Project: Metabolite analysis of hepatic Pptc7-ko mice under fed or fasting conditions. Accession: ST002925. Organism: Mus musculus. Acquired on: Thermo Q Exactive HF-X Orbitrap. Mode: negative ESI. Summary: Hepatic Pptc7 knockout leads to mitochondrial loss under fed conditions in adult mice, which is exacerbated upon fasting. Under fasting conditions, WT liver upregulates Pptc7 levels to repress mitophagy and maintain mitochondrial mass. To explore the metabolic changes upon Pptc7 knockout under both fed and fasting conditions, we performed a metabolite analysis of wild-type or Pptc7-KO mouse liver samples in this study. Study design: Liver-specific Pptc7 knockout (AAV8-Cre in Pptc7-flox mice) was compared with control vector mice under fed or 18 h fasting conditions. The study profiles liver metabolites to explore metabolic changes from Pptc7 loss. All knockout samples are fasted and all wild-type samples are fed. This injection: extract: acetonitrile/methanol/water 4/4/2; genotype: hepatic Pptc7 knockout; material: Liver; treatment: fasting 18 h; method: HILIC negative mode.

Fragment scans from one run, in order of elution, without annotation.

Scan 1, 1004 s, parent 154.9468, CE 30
```text
58.9835:2%
59.0128:100%
59.0414:1%
136.9360:4%
154.9467:31%
```

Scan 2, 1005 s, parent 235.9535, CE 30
```text
59.0128:1%
61.9873:100%
217.9093:5%
```

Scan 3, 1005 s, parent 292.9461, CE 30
```text
232.9246:16%
274.8811:100%
```

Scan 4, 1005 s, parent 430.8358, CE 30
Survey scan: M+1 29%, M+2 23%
```text
412.8252:100%
```

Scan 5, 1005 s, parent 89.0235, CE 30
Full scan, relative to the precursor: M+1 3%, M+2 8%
```text
60.9920:1%
66.9625:1%
71.0128:2%
87.0079:2%
89.0235:100%
```

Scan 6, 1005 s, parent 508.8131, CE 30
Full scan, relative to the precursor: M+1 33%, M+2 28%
```text
228.1385:1%
228.1502:1%
412.8249:5%
412.9230:1%
490.8025:49%
508.8131:100%
```

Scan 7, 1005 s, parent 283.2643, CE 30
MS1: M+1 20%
```text
201.0252:1%
283.2645:100%
```

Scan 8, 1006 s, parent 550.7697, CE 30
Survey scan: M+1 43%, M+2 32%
```text
99.0431:2%
128.9096:1%
133.0493:1%
158.1759:2%
207.2286:1%
229.7994:2%
229.8111:1%
274.8812:11%
276.8984:1%
443.3701:1%
508.8136:3%
532.7593:58%
550.7700:100%
```

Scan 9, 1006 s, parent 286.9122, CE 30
```text
232.9246:100%
```

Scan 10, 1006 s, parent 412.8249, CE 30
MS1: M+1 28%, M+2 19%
```text
82.9531:2%
412.8253:100%
```

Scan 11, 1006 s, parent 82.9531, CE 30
```text
66.9582:3%
82.9532:100%
```

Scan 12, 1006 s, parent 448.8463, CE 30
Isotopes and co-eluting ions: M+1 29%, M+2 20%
```text
370.8679:2%
412.8253:100%
```

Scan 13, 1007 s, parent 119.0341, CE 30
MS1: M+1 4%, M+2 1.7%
```text
61.9875:95%
66.7681:82%
78.2031:91%
83.3666:81%
95.0085:90%
103.2697:100%
107.2842:92%
```

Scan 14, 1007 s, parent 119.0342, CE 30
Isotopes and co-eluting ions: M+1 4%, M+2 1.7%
```text
52.3272:62%
61.4114:74%
70.6855:63%
80.6335:73%
81.5896:60%
82.5674:62%
91.3811:65%
94.0290:100%
100.1733:60%
107.2822:64%
```

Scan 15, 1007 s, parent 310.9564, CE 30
```text
232.9245:2%
274.8812:100%
292.8917:57%
```

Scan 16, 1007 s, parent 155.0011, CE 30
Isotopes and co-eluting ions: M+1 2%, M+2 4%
```text
58.9835:2%
59.0128:100%
59.0413:1%
136.9359:4%
```

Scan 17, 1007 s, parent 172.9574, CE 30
```text
76.9689:1%
136.9357:1%
154.8219:1%
154.9467:100%
172.9574:13%
```

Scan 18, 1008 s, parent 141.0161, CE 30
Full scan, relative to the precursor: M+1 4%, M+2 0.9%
```text
51.6756:7%
56.2964:7%
57.4729:7%
59.0128:100%
62.8632:7%
72.9548:7%
85.8836:9%
87.5071:8%
89.6389:7%
97.2216:7%
124.2100:9%
```

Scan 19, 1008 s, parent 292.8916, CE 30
```text
232.9246:15%
274.8811:100%
292.8917:25%
```

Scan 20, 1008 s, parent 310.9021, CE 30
```text
232.9249:2%
274.8813:100%
292.8919:59%
```

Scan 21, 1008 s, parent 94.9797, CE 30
```text
76.9691:100%
94.9797:27%
```

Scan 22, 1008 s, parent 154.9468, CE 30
```text
58.9832:2%
59.0128:100%
59.0414:1%
136.9360:3%
154.9466:32%
```

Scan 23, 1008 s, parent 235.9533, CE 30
```text
59.0128:1%
61.9560:1%
61.9873:100%
217.9096:5%
```

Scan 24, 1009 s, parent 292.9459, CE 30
```text
232.9247:16%
274.8811:100%
```

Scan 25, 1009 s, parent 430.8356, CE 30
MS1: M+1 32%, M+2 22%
```text
412.8253:100%
```

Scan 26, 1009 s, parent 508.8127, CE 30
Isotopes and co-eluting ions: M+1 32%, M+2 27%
```text
228.1493:1%
412.8248:5%
490.8024:42%
508.8131:100%
```

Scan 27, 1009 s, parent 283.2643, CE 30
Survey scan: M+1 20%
```text
282.9563:1%
283.2644:100%
```

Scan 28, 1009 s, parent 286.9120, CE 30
```text
232.9246:100%
```

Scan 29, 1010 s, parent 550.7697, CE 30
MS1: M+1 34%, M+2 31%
```text
211.9070:1%
227.9184:3%
274.8811:11%
320.7831:1%
436.3629:2%
508.8126:2%
532.7593:51%
550.7700:100%
```

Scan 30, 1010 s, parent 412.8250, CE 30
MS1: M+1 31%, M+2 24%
```text
82.9532:2%
412.8253:100%
```

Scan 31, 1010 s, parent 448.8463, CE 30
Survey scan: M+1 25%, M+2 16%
```text
370.8681:2%
412.8254:100%
```

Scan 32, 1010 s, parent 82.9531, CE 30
```text
66.9582:4%
82.9532:100%
```

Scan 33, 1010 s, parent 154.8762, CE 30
```text
59.0128:100%
136.9360:4%
```

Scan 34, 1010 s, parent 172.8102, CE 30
```text
76.9689:1%
136.9357:1%
154.9466:100%
```

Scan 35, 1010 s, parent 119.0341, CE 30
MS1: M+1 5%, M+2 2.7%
```text
52.2330:91%
57.7577:95%
59.0128:100%
61.4340:94%
63.1427:87%
66.4822:86%
84.8026:84%
88.7502:89%
92.0731:96%
```

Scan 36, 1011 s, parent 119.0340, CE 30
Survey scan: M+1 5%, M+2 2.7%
```text
67.3857:81%
68.0355:72%
70.7712:66%
71.2380:70%
72.6852:74%
74.1237:76%
74.3212:73%
78.8873:75%
81.8537:73%
88.9169:70%
94.2937:86%
107.2790:100%
```

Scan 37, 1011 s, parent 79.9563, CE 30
```text
79.9100:1%
79.9564:100%
```

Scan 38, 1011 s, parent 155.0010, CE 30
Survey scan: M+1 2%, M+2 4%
```text
58.9835:2%
59.0128:100%
59.0414:1%
136.9361:4%
```

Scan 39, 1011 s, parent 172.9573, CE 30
```text
76.9689:1%
136.9359:1%
154.8219:1%
154.9467:100%
172.9573:14%
```

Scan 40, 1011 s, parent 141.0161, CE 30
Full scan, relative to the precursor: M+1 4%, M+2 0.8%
```text
52.3228:8%
59.0128:100%
72.6071:8%
89.4442:8%
93.8954:8%
106.2378:7%
106.5182:8%
115.0784:7%
```
